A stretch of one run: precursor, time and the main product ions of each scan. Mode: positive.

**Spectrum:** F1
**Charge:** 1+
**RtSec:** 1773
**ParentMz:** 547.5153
m/e  abundance
210.1598  1000
227.1861  328
505.3316  43
529.5052  55
530.5027  839

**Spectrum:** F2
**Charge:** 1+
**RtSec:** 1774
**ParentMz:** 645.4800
m/e  abundance
132.0071  877
133.1178  327
183.9986  359
203.1223  80
233.1056  104
265.1632  74
269.1997  84
286.2390  67
287.1455  79
341.2412  309
342.2368  87
359.3051  132
360.3264  234
361.2939  89
475.2720  211
503.2701  80
533.3599  70
585.3870  70
588.6195  71
589.3927  366
590.4414  99
609.3062  132
610.4344  139
626.8483  116
627.4780  1000
628.3939  423
636.6940  204
637.5073  106

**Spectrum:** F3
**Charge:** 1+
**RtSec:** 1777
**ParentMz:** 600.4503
m/e  abundance
269.0951  62
270.2444  81
271.3189  64
313.2561  1000
314.2947  573
324.2655  46
513.5177  207
544.4635  159
582.3355  219
583.4396  175

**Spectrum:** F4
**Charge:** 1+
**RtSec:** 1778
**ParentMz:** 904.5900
m/e  abundance
184.0509  76
283.0140  59
298.9634  249
341.1163  67
393.3057  54
515.1670  54
545.4202  62
594.3984  73
605.5807  162
644.7704  195
664.5568  87
686.5578  56
719.5062  119
748.5506  60
763.6688  80
786.7717  55
789.5521  73
817.5221  60
837.0139  65
843.8461  86
844.6302  79
848.7650  61
868.0718  126
868.6934  174
869.5253  97
874.8505  59
886.5394  1000
887.7275  447

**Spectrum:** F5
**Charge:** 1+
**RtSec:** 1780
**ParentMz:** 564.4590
m/e  abundance
265.0929  78
270.2431  1000
316.2947  64
423.3534  54
508.4135  240
546.4241  335

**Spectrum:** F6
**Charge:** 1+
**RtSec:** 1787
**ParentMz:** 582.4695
m/e  abundance
298.2767  691
299.2100  40
316.2818  568
372.2842  1000
373.2837  655
456.3145  50
526.2943  69
564.4637  654
565.4453  69

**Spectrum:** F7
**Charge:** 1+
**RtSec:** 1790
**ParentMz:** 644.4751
m/e  abundance
132.1288  1000
184.0589  90
187.1270  77
189.1709  85
191.2323  106
203.1737  89
267.2054  123
285.2465  224
286.2790  84
303.1740  83
341.2550  387
342.3877  124
355.3060  413
356.2884  229
359.2496  470
360.2487  219
569.5211  67
585.4768  133
588.4468  187
589.4197  115
598.5915  111
608.3383  88
609.4318  179
614.5972  83
625.6954  112
626.5276  797
627.4122  614
635.4925  99

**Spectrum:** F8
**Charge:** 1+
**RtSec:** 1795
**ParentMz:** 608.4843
m/e  abundance
298.2819  1000
299.2879  44
337.1789  53
590.4966  248

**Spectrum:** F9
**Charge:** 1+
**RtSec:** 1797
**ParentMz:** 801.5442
m/e  abundance
184.0719  1000
185.0757  111
219.1725  207

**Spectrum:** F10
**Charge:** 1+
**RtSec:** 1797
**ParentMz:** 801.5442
m/e  abundance
184.0223  103
203.0741  59
219.1537  1000
728.3683  114
782.6684  51
783.8403  192
784.5798  296

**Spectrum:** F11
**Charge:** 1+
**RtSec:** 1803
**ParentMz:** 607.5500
m/e  abundance
265.2013  84
266.1997  85
267.2047  60
298.2833  1000
337.1806  51
551.3005  119
590.4802  253

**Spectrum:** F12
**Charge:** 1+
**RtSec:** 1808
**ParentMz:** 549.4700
m/e  abundance
116.0488  43
116.1556  42
123.0770  40
178.8763  45
219.1727  500
220.1758  389
270.2769  1000
271.2802  993
274.7755  41
549.4664  964

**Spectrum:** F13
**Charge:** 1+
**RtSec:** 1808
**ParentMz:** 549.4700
m/e  abundance
219.1430  202
220.1157  148
270.2444  1000
271.2455  985
305.1855  86
306.1584  95
493.3409  291
531.4714  149

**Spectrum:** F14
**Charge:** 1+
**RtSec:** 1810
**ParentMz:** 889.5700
m/e  abundance
282.9672  277
283.9918  79
285.0482  53
505.2792  280
606.5840  47
607.5722  114
627.6069  92
628.5678  211
629.5783  1000
845.7530  47
860.6074  51
871.6621  385
872.5341  69
881.1470  50

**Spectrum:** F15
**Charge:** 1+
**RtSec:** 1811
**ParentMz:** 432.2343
m/e  abundance
208.9264  40
219.2017  107
299.2895  60
306.2642  77
311.3517  355
312.2590  940
313.2681  152
318.8004  66
320.2113  52
320.9278  385
321.8990  50
322.8876  259
343.0941  64
343.9626  102
361.2504  43
363.2045  42
375.2787  102
376.2348  191
385.2383  40
397.3325  50
413.3307  105
414.2509  432
415.2169  1000

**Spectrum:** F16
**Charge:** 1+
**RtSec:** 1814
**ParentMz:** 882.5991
m/e  abundance
184.0699  122
282.9874  231
497.1629  44
522.3592  65
544.3958  46
598.7605  45
600.6198  107
621.5085  167
622.5159  1000
623.5235  198
627.6484  98
640.5632  47
683.6141  146
697.7630  62
704.9476  44
741.5147  64
777.5873  43
781.3922  44
795.5098  387
823.6431  60
836.7046  86
839.6328  40
846.6409  112
847.5228  129
864.5314  725
865.5309  262
866.4820  54

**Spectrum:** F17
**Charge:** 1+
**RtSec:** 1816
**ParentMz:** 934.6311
m/e  abundance
282.9928  65
527.3450  74
637.3107  62
652.6520  43
673.5264  127
674.5439  644
693.4092  223
731.4835  204
749.3251  1000
749.9891  58
787.5218  148
804.4710  42
805.4656  160
843.6453  94
878.5626  49
899.6921  71
916.5978  186

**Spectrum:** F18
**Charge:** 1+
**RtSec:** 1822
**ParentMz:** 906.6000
m/e  abundance
283.1060  208
285.2479  89
341.2188  70
461.4802  79
607.8609  135
622.0311  111
627.4196  81
645.6178  111
646.5294  714
649.2112  90
650.5004  91
662.4583  81
664.4372  81
698.7504  131
730.4549  85
739.6037  71
765.6796  67
814.6537  66
833.5453  66
846.5726  123
847.7329  95
860.7127  84
864.8669  75
868.7064  69
870.6612  118
877.6786  88
888.6585  1000
889.6311  211

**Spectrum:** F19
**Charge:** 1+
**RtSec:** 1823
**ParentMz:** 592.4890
m/e  abundance
265.2207  40
298.2825  1000
299.2908  69
321.1808  202
574.5040  433
575.4794  87

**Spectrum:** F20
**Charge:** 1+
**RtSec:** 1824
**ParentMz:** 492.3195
m/e  abundance
210.1214  51
270.2183  109
286.2309  258
288.2596  63
435.3016  56
436.2463  415
456.4930  51
473.4222  47
474.3910  320
475.2871  1000

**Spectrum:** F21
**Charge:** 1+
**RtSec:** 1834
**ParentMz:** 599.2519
m/e  abundance
225.1382  341
269.1685  65
313.2351  855
339.9426  194
543.3318  107
580.7207  72
581.6019  192
582.2092  1000

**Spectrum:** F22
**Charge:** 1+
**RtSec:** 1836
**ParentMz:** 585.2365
m/e  abundance
211.1467  254
269.2179  47
297.1610  82
298.2227  109
339.9834  198
529.3607  309
566.4828  100
567.6001  411
568.2562  1000

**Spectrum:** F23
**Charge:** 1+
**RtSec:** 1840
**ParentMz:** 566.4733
m/e  abundance
295.1549  120
298.2849  755
316.2973  150
356.2483  61
440.3716  41
510.3697  95
528.3259  56
530.3522  82
548.4811  1000
549.4468  120

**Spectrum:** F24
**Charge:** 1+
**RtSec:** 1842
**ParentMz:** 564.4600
m/e  abundance
104.1062  46
221.1154  40
254.2824  28
265.1413  87
270.2770  620
508.3953  187
546.4473  30
564.4579  1000

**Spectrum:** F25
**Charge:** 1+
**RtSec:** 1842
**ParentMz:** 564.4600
m/e  abundance
265.0956  80
270.2441  1000
321.1703  48
332.2787  45
508.4120  832
528.3685  190
546.4577  314
547.3057  46

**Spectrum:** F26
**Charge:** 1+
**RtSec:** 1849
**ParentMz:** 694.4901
m/e  abundance
184.0719  1000
185.0757  118
262.2496  42
495.2589  144
551.3256  137

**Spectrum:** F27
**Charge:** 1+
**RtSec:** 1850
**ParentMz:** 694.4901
m/e  abundance
184.0239  209
337.2673  96
514.4537  93
582.3759  46
607.3907  1000
638.3732  311
676.4612  222
677.5349  66

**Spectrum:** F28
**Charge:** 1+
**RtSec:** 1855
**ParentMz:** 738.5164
m/e  abundance
132.1371  666
184.0719  1000
185.0756  164
186.0766  64

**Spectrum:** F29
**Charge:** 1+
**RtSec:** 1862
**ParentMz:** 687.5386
m/e  abundance
184.0270  1000
669.5472  148

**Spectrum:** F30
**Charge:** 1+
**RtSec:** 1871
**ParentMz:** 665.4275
m/e  abundance
443.2630  52
499.3445  45
591.3878  105
609.3683  526
647.4686  1000

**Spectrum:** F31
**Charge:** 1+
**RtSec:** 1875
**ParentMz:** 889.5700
m/e  abundance
283.0313  297
283.9508  102
285.0343  48
505.2092  334
605.4849  80
606.6562  53
607.6526  120
627.5670  129
628.5524  224
629.5479  1000
704.6661  51
860.7004  48
871.5254  379
872.5420  220

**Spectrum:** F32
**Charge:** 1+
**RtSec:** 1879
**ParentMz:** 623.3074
m/e  abundance
267.2134  213
321.9785  102
511.2497  96
567.2946  1000
567.9677  54
606.1865  399

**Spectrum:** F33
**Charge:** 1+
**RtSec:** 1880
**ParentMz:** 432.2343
m/e  abundance
311.2508  76
312.2582  130
318.9740  69
320.2694  117
320.9408  69
322.9550  73
375.1870  197
376.1809  1000
413.3087  50
414.3021  164
415.1859  349

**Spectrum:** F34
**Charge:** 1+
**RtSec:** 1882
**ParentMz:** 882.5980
m/e  abundance
184.0594  116
282.9478  184
286.9866  70
600.6172  122
607.5257  44
621.5692  191
622.5090  1000
623.5945  175
625.7932  80
627.5728  88
640.7123  61
683.6119  128
697.6510  41
723.5500  51
724.4965  69
740.1774  43
779.5618  60
795.6318  409
796.5615  46
822.5134  88
823.6262  71
836.6530  68
846.5413  94
847.5898  45
864.5853  515
865.5910  128

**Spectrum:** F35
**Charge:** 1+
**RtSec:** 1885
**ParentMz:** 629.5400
m/e  abundance
267.2283  52
271.2176  89
289.2099  68
341.2854  1000
342.2910  392
343.2879  203
345.2475  235

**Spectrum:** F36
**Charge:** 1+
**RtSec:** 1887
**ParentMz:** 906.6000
m/e  abundance
283.0819  167
578.2705  76
582.5466  87
604.6494  54
605.4780  97
622.3564  59
624.4152  105
645.5314  221
646.4598  696
650.6425  140
661.1694  54
704.2782  53
735.5519  53
763.1353  66
804.6193  72
808.6852  90
819.6222  72
821.5757  62
834.5569  90
836.2883  77
846.7796  57
847.7661  70
860.6453  101
870.5556  136
871.6441  86
888.6834  1000
889.7705  335
890.7004  53

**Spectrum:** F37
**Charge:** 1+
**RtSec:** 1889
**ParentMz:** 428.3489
m/e  abundance
123.1210  50
141.0841  43
185.0933  57
234.1523  42
242.9898  96
270.2232  132
288.2584  1000
298.9545  641
309.2363  64
311.3207  84
316.3231  90
318.8557  156
340.9912  220
355.1939  609
372.2610  120
373.1935  42
400.2258  43
409.3013  49
410.3521  353
411.3058  317

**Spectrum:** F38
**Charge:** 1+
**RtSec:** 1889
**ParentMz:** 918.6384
m/e  abundance
184.0714  119
219.1727  133
399.1764  1000
455.2387  312
511.3010  321
565.2366  55
567.3616  99
623.4251  82

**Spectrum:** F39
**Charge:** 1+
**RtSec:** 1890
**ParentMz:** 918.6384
m/e  abundance
399.1173  81
455.1874  87
511.2865  229
565.1385  854
567.3500  46
621.1765  1000
623.5129  61
677.2486  675
733.2337  192

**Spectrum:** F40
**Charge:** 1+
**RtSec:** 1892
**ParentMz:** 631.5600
m/e  abundance
191.2026  36
265.2105  87
267.1885  69
273.2649  98
291.2335  129
293.1266  114
341.2758  873
342.2852  178
343.2559  101
345.2424  63
346.2369  86
347.2582  201
349.2652  65
557.5892  90
575.4758  86
613.5778  108
614.4440  37
631.5686  1000

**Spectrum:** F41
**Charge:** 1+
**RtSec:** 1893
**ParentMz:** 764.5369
m/e  abundance
184.0243  1000
364.3150  50
373.2156  49
401.2485  119
577.5357  55
578.5511  77
579.5646  614
605.5751  189
623.5450  156
627.5676  109
746.5900  509
764.5372  59

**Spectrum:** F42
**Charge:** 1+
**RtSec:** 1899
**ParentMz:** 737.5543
m/e  abundance
184.0145  1000
185.0055  135
263.2448  129
301.3000  43
475.2780  97
497.3598  91
552.5462  102
578.5828  51
596.5833  82
601.6091  61
639.5406  138
681.4355  176
691.4877  57
701.6102  66
702.5738  103
719.4724  392
720.4940  214

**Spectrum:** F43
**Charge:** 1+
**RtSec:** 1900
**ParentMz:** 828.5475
m/e  abundance
183.9826  647
627.5464  65
628.5547  98
629.5466  1000
643.5754  273
809.6263  40
810.6066  286

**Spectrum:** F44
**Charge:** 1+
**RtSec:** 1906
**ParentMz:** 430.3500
m/e  abundance
177.1883  40
243.1982  44
244.0957  106
245.0926  84
300.2704  434
301.1775  470
311.3105  944
318.8772  126
320.9897  270
341.0525  89
342.0526  245
343.0268  95
355.1165  99
356.1426  535
357.1655  1000
374.3851  110
375.2999  52
394.3569  40
411.3969  54
412.3398  372
413.2094  437

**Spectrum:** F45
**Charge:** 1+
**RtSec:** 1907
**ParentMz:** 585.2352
m/e  abundance
298.3071  58
403.1995  72
417.1551  111
417.2140  78
473.2231  1000
529.3351  296

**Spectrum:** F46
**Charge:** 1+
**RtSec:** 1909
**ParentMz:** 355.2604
m/e  abundance
187.0184  41
227.0501  187
243.0479  62
266.9580  189
283.1031  174
299.1353  1000
337.2531  86

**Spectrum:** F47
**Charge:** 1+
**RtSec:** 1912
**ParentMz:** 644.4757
m/e  abundance
132.0197  214
191.0106  110
267.2554  112
270.0636  82
285.3118  245
286.2721  76
303.3154  71
341.3177  245
342.2651  152
355.3228  83
359.2776  340
360.3140  102
371.3100  69
385.2314  70
481.5113  87
503.3148  85
557.2722  96
587.4312  77
588.4307  230
589.4208  173
598.4740  119
608.4279  87
609.4494  307
614.5398  72
625.6232  141
626.5377  1000
627.4907  859
635.7942  130

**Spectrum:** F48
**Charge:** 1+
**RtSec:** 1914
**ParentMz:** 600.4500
m/e  abundance
263.2015  56
269.2019  78
270.2263  85
313.2449  1000
314.2374  931
516.3135  45
543.3562  45
544.3256  384
554.4390  46
570.4638  43
582.3150  323
583.3604  262

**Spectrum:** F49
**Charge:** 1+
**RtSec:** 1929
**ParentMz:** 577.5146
m/e  abundance
121.0371  11
123.0398  16
135.1087  24
137.0424  15
149.0477  26
151.1524  15
165.0786  18
221.1657  13
237.1522  33
239.1512  158
247.1679  51
265.1969  275
267.1962  13
313.3283  12
321.2227  96
341.2504  20
503.4632  57
521.3444  46
541.3522  14
559.4313  40
560.3934  17
577.5073  1000

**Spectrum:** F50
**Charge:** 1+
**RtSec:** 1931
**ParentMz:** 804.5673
m/e  abundance
184.0110  156
605.5662  1000
619.5831  125

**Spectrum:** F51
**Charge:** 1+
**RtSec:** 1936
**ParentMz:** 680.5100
m/e  abundance
184.0721  1000
185.0756  275
186.0763  136

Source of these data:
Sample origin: Homo sapiens
MS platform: LTQ Orbitrap Velos
Preparation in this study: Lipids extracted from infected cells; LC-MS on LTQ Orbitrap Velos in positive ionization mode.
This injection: strain: 2B4; time: 36 h post-infection; method: lipidomics, positive ionization, LTQ Orbitrap Velos; treatment: icSARS-CoV delta ORF6 mutant infection; material: cells; dose: MOI 5
Dataset: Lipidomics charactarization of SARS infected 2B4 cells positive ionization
